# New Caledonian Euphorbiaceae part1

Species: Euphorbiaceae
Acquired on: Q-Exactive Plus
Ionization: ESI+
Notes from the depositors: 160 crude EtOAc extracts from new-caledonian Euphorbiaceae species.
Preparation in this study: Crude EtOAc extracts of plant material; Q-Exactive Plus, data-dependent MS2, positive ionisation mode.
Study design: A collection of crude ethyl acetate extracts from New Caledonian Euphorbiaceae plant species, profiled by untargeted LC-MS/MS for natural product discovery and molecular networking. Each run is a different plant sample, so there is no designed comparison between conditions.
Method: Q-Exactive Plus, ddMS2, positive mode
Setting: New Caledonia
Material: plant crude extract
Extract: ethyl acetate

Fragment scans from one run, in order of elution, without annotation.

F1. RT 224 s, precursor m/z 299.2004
64.0491 [259], 64.0529 [340], 67.0546 [250], 69.0704 [178], 79.0547 [453], 81.0702 [534], 91.0546 [260], 93.0703 [359], 95.0858 [722], 105.0702 [544], 107.0494 [635], 107.0859 [325], 109.1013 [436], 117.0698 [103], 119.0856 [462], 121.1012 [316], 123.1169 [199], 131.0854 [415], 133.1011 [550], 135.1165 [240], 145.1010 [350], 147.1165 [429], 157.1010 [198], 159.1162 [348], 161.1320 [336], 173.1324 [203], 175.1479 [799], 197.1320 [100], 201.1635 [603], 203.1073 [132], 211.1483 [174], 243.1373 [99], 253.1944 [445], 257.1529 [172], 281.1890 [103], 299.2001 [999]

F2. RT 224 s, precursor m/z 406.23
55.9350 [147], 58.0126 [52], 114.0914 [116], 165.9700 [100], 270.0547 [85], 305.0823 [512], 363.2392 [67], 406.2271 [999]

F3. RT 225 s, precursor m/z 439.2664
98.0965 [35], 114.0919 [36], 180.1102 [28], 298.8255 [29], 303.8471 [32], 439.2687 [999]

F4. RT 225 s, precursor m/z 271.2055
55.0549 [201], 67.0547 [190], 69.0705 [193], 79.0547 [919], 81.0703 [667], 83.0859 [224], 91.0546 [340], 93.0701 [420], 95.0859 [602], 97.0652 [90], 105.0702 [549], 107.0857 [423], 109.1012 [385], 117.0700 [96], 119.0856 [609], 121.1014 [289], 123.1171 [401], 131.0852 [395], 133.1014 [514], 135.1171 [290], 145.1008 [216], 147.1169 [336], 149.1326 [266], 159.0804 [382], 159.1168 [227], 161.1323 [109], 163.1481 [184], 173.1322 [294], 175.1479 [646], 183.1165 [103], 185.1323 [103], 187.1481 [106], 197.1325 [174], 243.2103 [155], 253.1952 [493], 271.2049 [999]

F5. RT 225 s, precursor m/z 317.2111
63.9931 [154], 63.9968 [562], 67.0547 [289], 69.0704 [635], 79.0546 [665], 81.0703 [838], 83.0859 [105], 91.0547 [361], 93.0702 [470], 95.0858 [999], 97.0649 [228], 105.0699 [492], 107.0494 [670], 107.0856 [733], 109.1014 [775], 111.1167 [222], 119.0854 [439], 121.1010 [548], 123.1169 [543], 125.0596 [312], 131.0854 [248], 133.1012 [490], 135.1165 [240], 137.1321 [204], 145.1009 [249], 147.1166 [241], 149.0597 [104], 149.1323 [811], 159.1164 [269], 161.1323 [220], 163.1478 [205], 173.1320 [170], 175.1480 [439], 271.2053 [350], 299.1995 [283], 317.2105 [105]

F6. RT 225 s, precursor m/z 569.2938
66.0023 [32], 66.0055 [34], 407.2413 [107], 431.1883 [36], 497.2332 [28], 511.2486 [68], 569.2928 [999]

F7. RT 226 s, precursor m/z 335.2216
55.0548 [119], 59.0497 [131], 67.0549 [206], 69.0704 [892], 79.0547 [193], 81.0703 [315], 83.0858 [155], 91.0546 [211], 93.0701 [184], 95.0858 [417], 97.0649 [53], 99.0439 [45], 105.0698 [180], 107.0493 [999], 107.0857 [246], 108.0526 [46], 109.1014 [322], 111.0805 [56], 111.1168 [338], 117.0698 [134], 119.0855 [196], 121.1011 [180], 123.1166 [115], 131.0853 [172], 133.1009 [240], 135.1167 [155], 137.1315 [44], 139.1114 [64], 143.0850 [54], 147.1165 [121], 149.1322 [150], 159.1163 [43], 161.1323 [63], 177.0907 [54], 187.1470 [40], 335.2197 [38]

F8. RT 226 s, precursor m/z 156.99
53.9397 [68], 72.9375 [46], 74.9380 [309], 78.9975 [78], 90.9479 [23], 92.9484 [92], 97.0079 [194], 106.9921 [489], 110.0713 [56], 113.9635 [40], 114.9650 [28], 115.9641 [999], 125.0025 [644], 126.9554 [88], 133.9501 [41], 133.9745 [215], 144.9655 [26]

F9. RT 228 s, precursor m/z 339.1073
69.0339 [35], 81.0339 [102], 85.0287 [28], 109.0283 [70], 145.0281 [386], 177.0544 [999], 178.0580 [32]

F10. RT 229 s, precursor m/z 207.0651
91.0546 [419], 95.0492 [21], 103.0545 [27], 107.0860 [23], 115.9641 [423], 119.0491 [999], 119.0852 [25], 120.0526 [62], 123.0442 [28], 123.0806 [66], 133.0645 [23], 133.9746 [90], 136.0524 [23], 137.0592 [31], 147.0439 [927], 147.0800 [227], 148.0471 [30], 149.0234 [26], 149.0600 [28], 149.0959 [21], 151.0753 [39], 157.0397 [89], 161.1324 [21], 164.0465 [153], 165.1275 [77], 175.0388 [810], 176.0425 [64], 176.0832 [109], 177.0536 [21], 179.0700 [290], 180.0729 [24], 184.9689 [302], 189.1271 [21], 192.0416 [253], 207.0649 [497]

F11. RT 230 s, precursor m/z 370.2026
58.0658 [306], 106.0653 [999], 107.0685 [34], 119.0604 [22], 147.0917 [27], 175.0389 [28], 207.0652 [22], 313.1447 [49], 370.2024 [108]

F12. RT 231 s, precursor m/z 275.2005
55.0184 [72], 55.0548 [197], 67.0549 [298], 69.0703 [193], 79.0546 [150], 81.0702 [421], 83.0860 [73], 91.0546 [393], 93.0699 [250], 95.0859 [325], 105.0701 [702], 107.0490 [50], 107.0857 [320], 109.0648 [63], 109.1012 [142], 117.0701 [53], 119.0856 [619], 121.1011 [198], 131.0854 [225], 133.1011 [994], 135.0803 [199], 135.1168 [146], 137.0594 [192], 145.1009 [276], 147.1165 [735], 149.0960 [159], 159.1167 [204], 161.1319 [186], 173.1319 [77], 183.1168 [72], 197.1324 [62], 208.8829 [57], 226.8931 [82], 239.1797 [55], 257.1886 [57], 275.2006 [999]

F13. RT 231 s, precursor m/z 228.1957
55.0549 [179], 57.0705 [37], 67.0548 [305], 69.0704 [277], 71.0498 [21], 79.0547 [38], 81.0702 [446], 83.0859 [392], 85.0650 [71], 91.0547 [68], 93.0700 [82], 95.0858 [999], 96.0888 [34], 97.0650 [35], 97.1014 [235], 105.0338 [40], 105.0701 [75], 106.0374 [22], 106.0736 [20], 107.0856 [94], 109.1013 [698], 111.0805 [39], 111.1171 [21], 119.0857 [100], 121.1015 [26], 123.0802 [31], 123.1169 [73], 133.1008 [189], 137.0958 [32], 147.1166 [82], 175.1475 [200], 193.1597 [21], 210.1850 [76], 212.0653 [297]

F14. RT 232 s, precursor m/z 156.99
53.9398 [62], 72.9376 [46], 73.9381 [21], 74.9380 [328], 78.9975 [66], 92.9484 [105], 97.0079 [160], 102.0916 [27], 106.9922 [382], 110.0716 [44], 113.9641 [45], 114.9655 [35], 115.9642 [999], 125.0026 [527], 126.9555 [77], 133.9501 [41], 133.9745 [218], 144.9662 [20]

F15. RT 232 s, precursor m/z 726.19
91.0546 [26], 119.0492 [96], 147.0439 [999], 148.0471 [122], 271.0597 [724], 272.0630 [150]

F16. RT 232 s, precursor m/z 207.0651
91.0545 [366], 115.9641 [422], 119.0492 [999], 120.0526 [38], 132.0208 [25], 133.1007 [30], 133.9743 [115], 136.0522 [21], 147.0438 [774], 147.0803 [36], 148.0471 [35], 149.0229 [34], 151.0753 [79], 157.0391 [108], 161.0589 [21], 164.0465 [108], 165.1280 [25], 174.0317 [31], 174.9850 [64], 175.0387 [696], 176.0430 [73], 176.0827 [24], 179.0704 [224], 184.9690 [268], 192.0414 [219], 201.9427 [21], 207.0649 [403]

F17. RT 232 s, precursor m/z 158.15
55.9351 [442], 57.0705 [104], 70.9583 [22], 72.9376 [62], 73.9455 [33], 76.9334 [62], 78.9974 [103], 88.9688 [67], 89.9401 [32], 90.9480 [92], 94.9438 [20], 97.0079 [229], 102.0916 [432], 105.9348 [21], 106.9921 [591], 107.9506 [81], 113.9639 [22], 114.9715 [66], 115.9641 [21], 116.9607 [20], 117.9348 [39], 117.9596 [168], 125.0025 [748], 125.9610 [59], 128.9507 [520], 135.9452 [249], 135.9697 [33], 146.9611 [173], 153.9557 [107], 158.1537 [999]

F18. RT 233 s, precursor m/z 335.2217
59.0498 [75], 67.0547 [247], 69.0704 [999], 79.0546 [255], 81.0703 [371], 83.0860 [95], 91.0546 [213], 93.0702 [356], 95.0859 [350], 97.0653 [72], 105.0701 [382], 107.0493 [954], 107.0858 [572], 109.1013 [546], 111.1167 [244], 117.0697 [212], 119.0855 [575], 121.1009 [340], 123.0803 [83], 123.1167 [243], 131.0855 [277], 133.1012 [434], 135.0803 [252], 135.1170 [254], 143.0855 [91], 145.1009 [100], 147.0804 [384], 147.1163 [184], 159.1164 [103], 165.0906 [489], 173.1316 [87], 175.1481 [100], 177.0908 [189], 179.1064 [109], 185.1324 [103], 239.1785 [74]

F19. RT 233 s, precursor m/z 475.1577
54.9159 [16], 157.9194 [16], 177.0522 [17], 339.2305 [20], 475.1571 [999]

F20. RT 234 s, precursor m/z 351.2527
57.0342 [75], 67.0547 [303], 69.0704 [109], 79.0545 [350], 81.0703 [627], 83.0859 [79], 85.0650 [71], 91.0545 [221], 93.0703 [622], 95.0857 [501], 105.0702 [452], 107.0857 [440], 109.1012 [121], 111.0442 [95], 117.0699 [67], 119.0856 [512], 121.1012 [480], 131.0856 [122], 133.1008 [623], 135.1169 [508], 137.0596 [999], 145.1009 [308], 147.1168 [754], 149.1324 [369], 157.1006 [103], 159.1164 [295], 161.1322 [550], 163.1484 [68], 171.1165 [255], 173.1321 [107], 175.1480 [312], 185.1328 [80], 199.1482 [68], 241.1947 [224], 259.2056 [723], 277.2175 [74]

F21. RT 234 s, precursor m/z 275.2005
55.0549 [164], 67.0548 [191], 69.0704 [196], 79.0547 [151], 81.0703 [258], 83.0858 [164], 91.0546 [333], 93.0704 [176], 95.0857 [193], 97.1016 [59], 105.0700 [775], 107.0857 [223], 109.0652 [69], 109.1013 [89], 117.0700 [89], 119.0856 [624], 121.1014 [90], 131.0854 [172], 133.1011 [999], 134.1044 [63], 135.1170 [67], 145.1010 [335], 147.1166 [844], 149.0960 [84], 157.1011 [72], 159.1167 [282], 161.1324 [209], 163.1115 [40], 171.1173 [63], 173.1323 [117], 183.1171 [34], 185.1328 [38], 208.8830 [34], 239.1799 [38], 257.1895 [114], 275.2004 [787]

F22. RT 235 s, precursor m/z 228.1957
55.0548 [186], 57.0708 [30], 67.0548 [322], 69.0704 [195], 71.0496 [54], 71.0860 [20], 79.0548 [48], 81.0703 [414], 83.0859 [356], 85.0652 [43], 91.0545 [41], 93.0700 [100], 95.0858 [999], 96.0893 [50], 97.0650 [56], 97.1015 [190], 99.0806 [23], 105.0703 [48], 107.0856 [64], 109.1013 [491], 111.0806 [60], 119.0857 [107], 121.1012 [23], 123.0805 [36], 123.1168 [102], 133.1009 [127], 137.0961 [21], 147.1167 [54], 149.1325 [38], 151.1482 [54], 175.1477 [210], 210.1854 [54], 212.0655 [83]

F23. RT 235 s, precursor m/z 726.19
119.0492 [42], 147.0439 [438], 148.0472 [52], 271.0598 [999], 272.0631 [197]

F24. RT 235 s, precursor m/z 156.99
53.9397 [49], 57.0705 [36], 72.9377 [42], 74.9380 [317], 78.9975 [69], 92.9484 [92], 97.0079 [170], 102.0916 [150], 106.9921 [415], 110.0715 [39], 113.9638 [43], 114.9658 [28], 115.9642 [999], 116.9716 [21], 125.0025 [550], 126.9555 [79], 133.9501 [37], 133.9745 [187], 144.9654 [26]

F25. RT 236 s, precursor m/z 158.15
55.9351 [610], 57.0705 [127], 70.9583 [41], 72.9377 [87], 73.9455 [49], 76.9334 [83], 78.9975 [175], 88.9688 [100], 89.9402 [52], 90.9480 [127], 94.9439 [21], 95.0492 [42], 97.0079 [323], 102.0916 [446], 105.9351 [29], 106.9921 [999], 107.9507 [117], 113.9638 [33], 114.9716 [104], 115.9645 [21], 117.9348 [48], 117.9596 [234], 125.0025 [991], 125.9610 [64], 128.9508 [760], 135.9452 [392], 135.9691 [39], 141.0003 [23], 146.9612 [241], 153.9557 [123], 158.1538 [980]

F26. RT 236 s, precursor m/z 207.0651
81.0703 [33], 91.0545 [362], 92.0578 [26], 93.0701 [22], 105.0699 [37], 107.0853 [27], 115.9642 [547], 119.0492 [999], 119.0851 [25], 120.0528 [38], 123.8673 [22], 133.1012 [26], 133.9748 [150], 147.0440 [872], 147.1167 [44], 148.0476 [24], 149.0591 [28], 149.0963 [26], 151.0751 [42], 157.0396 [101], 164.0470 [170], 174.0315 [23], 174.9852 [30], 175.0389 [759], 176.0427 [30], 176.0834 [74], 179.0699 [238], 184.9692 [336], 192.0419 [188], 207.0652 [429]

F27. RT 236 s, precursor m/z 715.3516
347.0957 [69], 391.2474 [22], 421.1312 [18], 553.2983 [886], 554.3041 [99], 715.3509 [999]

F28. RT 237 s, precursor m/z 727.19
147.0439 [138], 148.0474 [41], 271.0599 [999], 272.0632 [671], 273.0656 [104]

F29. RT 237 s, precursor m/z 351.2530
55.0548 [101], 57.0341 [71], 67.0548 [364], 69.0705 [167], 79.0547 [469], 81.0704 [480], 83.0861 [142], 91.0545 [315], 93.0703 [722], 95.0859 [468], 105.0701 [562], 107.0857 [636], 109.1014 [217], 117.0700 [116], 119.0857 [671], 121.1012 [543], 131.0854 [280], 133.1012 [753], 135.1168 [580], 143.0853 [125], 145.1010 [332], 147.1167 [842], 149.1321 [387], 157.1010 [145], 159.1170 [321], 161.1325 [538], 163.1479 [71], 171.1168 [287], 173.1324 [205], 175.1478 [271], 185.1324 [269], 199.1474 [147], 231.2105 [88], 241.1947 [305], 259.2053 [999], 260.2090 [100]

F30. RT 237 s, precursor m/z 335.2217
55.0548 [112], 57.0705 [82], 59.0497 [130], 64.0826 [155], 64.0863 [116], 67.0548 [118], 69.0704 [829], 79.0549 [258], 81.0704 [266], 83.0859 [123], 91.0547 [181], 93.0704 [174], 95.0858 [311], 97.0650 [89], 105.0702 [183], 107.0494 [999], 107.0857 [205], 109.1012 [347], 111.0808 [38], 111.1170 [198], 117.0701 [126], 119.0857 [157], 121.1011 [157], 123.1167 [103], 131.0854 [168], 133.1009 [154], 135.0804 [79], 135.1172 [109], 137.1323 [32], 139.1118 [39], 143.0856 [32], 145.1003 [35], 147.1161 [76], 149.1324 [92], 159.0800 [36], 175.1486 [46]

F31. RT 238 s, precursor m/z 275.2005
55.0549 [168], 57.0341 [33], 67.0548 [186], 69.0704 [171], 79.0547 [165], 81.0704 [273], 83.0859 [158], 91.0546 [355], 93.0701 [221], 95.0859 [275], 97.0650 [53], 97.1014 [33], 105.0701 [751], 107.0857 [270], 109.0652 [61], 109.1012 [123], 117.0700 [88], 119.0856 [730], 121.1013 [156], 125.0959 [33], 131.0855 [229], 133.1011 [999], 135.1166 [66], 145.1010 [253], 147.1167 [761], 149.0958 [95], 157.1009 [67], 159.1167 [243], 161.1321 [178], 163.1115 [71], 171.1172 [54], 173.1324 [93], 183.1166 [65], 239.1791 [73], 257.1901 [129], 275.2003 [927]

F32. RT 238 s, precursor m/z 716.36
185.0420 [28], 201.0365 [22], 331.1010 [70], 347.0930 [184], 363.0899 [183], 391.2440 [23], 421.1302 [24], 437.1268 [82], 443.2257 [87], 444.2262 [30], 493.1531 [274], 494.1538 [74], 507.1683 [86], 508.1736 [31], 549.2163 [86], 553.2982 [999], 554.3024 [545], 555.3047 [39], 605.2752 [96], 606.2757 [68], 716.3549 [748]

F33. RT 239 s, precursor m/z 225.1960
61.0403 [126], 83.0860 [152], 100.1124 [910], 101.1157 [34], 143.1179 [202], 225.1960 [999]

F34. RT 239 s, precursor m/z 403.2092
61.9161 [34], 110.1252 [30], 113.9638 [60], 156.0389 [59], 169.0469 [49], 345.1677 [160], 346.1690 [35], 403.2086 [999]

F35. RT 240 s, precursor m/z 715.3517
114.9111 [15], 170.1414 [15], 185.0421 [21], 196.9256 [15], 259.0798 [21], 331.1001 [26], 347.0944 [139], 363.0882 [118], 391.2474 [26], 437.1254 [29], 443.2214 [23], 483.2236 [20], 493.1532 [129], 507.1690 [32], 521.1823 [22], 535.2015 [35], 553.2982 [658], 554.3029 [86], 621.4790 [15], 687.8032 [19], 715.3506 [999]

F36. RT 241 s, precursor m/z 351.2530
55.0548 [117], 67.0548 [412], 69.0705 [145], 79.0547 [401], 81.0703 [564], 83.0861 [105], 91.0546 [326], 93.0702 [757], 95.0859 [495], 105.0701 [527], 107.0857 [603], 109.1013 [236], 117.0701 [138], 119.0856 [795], 121.1013 [565], 129.0696 [85], 131.0855 [281], 133.1011 [821], 135.1167 [572], 143.0854 [153], 145.1010 [363], 147.1167 [888], 149.1323 [337], 157.1012 [196], 159.1167 [387], 161.1324 [712], 163.1477 [114], 171.1168 [290], 173.1325 [198], 175.1479 [343], 185.1322 [332], 199.1481 [178], 231.2098 [79], 241.1949 [295], 259.2052 [999], 260.2087 [96]

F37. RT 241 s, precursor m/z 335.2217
55.0548 [143], 57.0707 [52], 59.0499 [73], 67.0547 [93], 69.0704 [875], 79.0549 [261], 81.0703 [359], 83.0859 [89], 91.0546 [170], 93.0701 [195], 95.0858 [300], 97.0648 [80], 97.1017 [82], 105.0700 [86], 107.0494 [999], 107.0857 [217], 109.1016 [280], 111.0808 [57], 111.1170 [237], 117.0700 [141], 119.0854 [159], 121.1013 [176], 123.1172 [92], 131.0858 [218], 133.1011 [190], 135.1170 [156], 137.1325 [44], 143.0853 [60], 145.1013 [83], 149.0959 [53], 149.1320 [70], 159.1172 [55], 161.1327 [44], 175.0387 [59], 177.0917 [48], 189.1270 [41]

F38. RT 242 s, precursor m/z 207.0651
91.0546 [414], 92.0577 [29], 93.0702 [49], 115.9642 [199], 119.0493 [999], 120.0524 [61], 133.9747 [55], 146.0362 [56], 147.0439 [898], 147.1165 [37], 148.0472 [48], 157.0396 [125], 164.0467 [64], 174.0309 [82], 175.0388 [796], 176.0421 [64], 176.0833 [33], 179.0701 [127], 184.9694 [96], 192.0414 [370], 207.0650 [494]

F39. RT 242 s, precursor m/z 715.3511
64.9612 [103], 175.0383 [21], 185.0426 [58], 207.0655 [62], 259.0793 [26], 331.1004 [20], 347.0946 [214], 348.0993 [28], 363.0894 [137], 391.2458 [26], 421.1298 [19], 437.1270 [22], 483.2184 [67], 484.2228 [28], 493.1534 [192], 494.1547 [35], 521.1791 [26], 549.2239 [20], 553.2988 [930], 554.3016 [482], 555.3016 [19], 563.2308 [36], 577.2441 [81], 578.2479 [30], 645.2689 [31], 646.2770 [26], 715.3507 [999]

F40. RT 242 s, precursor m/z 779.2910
91.0548 [49], 119.0491 [162], 147.0441 [187], 175.0389 [909], 176.0424 [49], 207.0651 [999], 208.0681 [28]
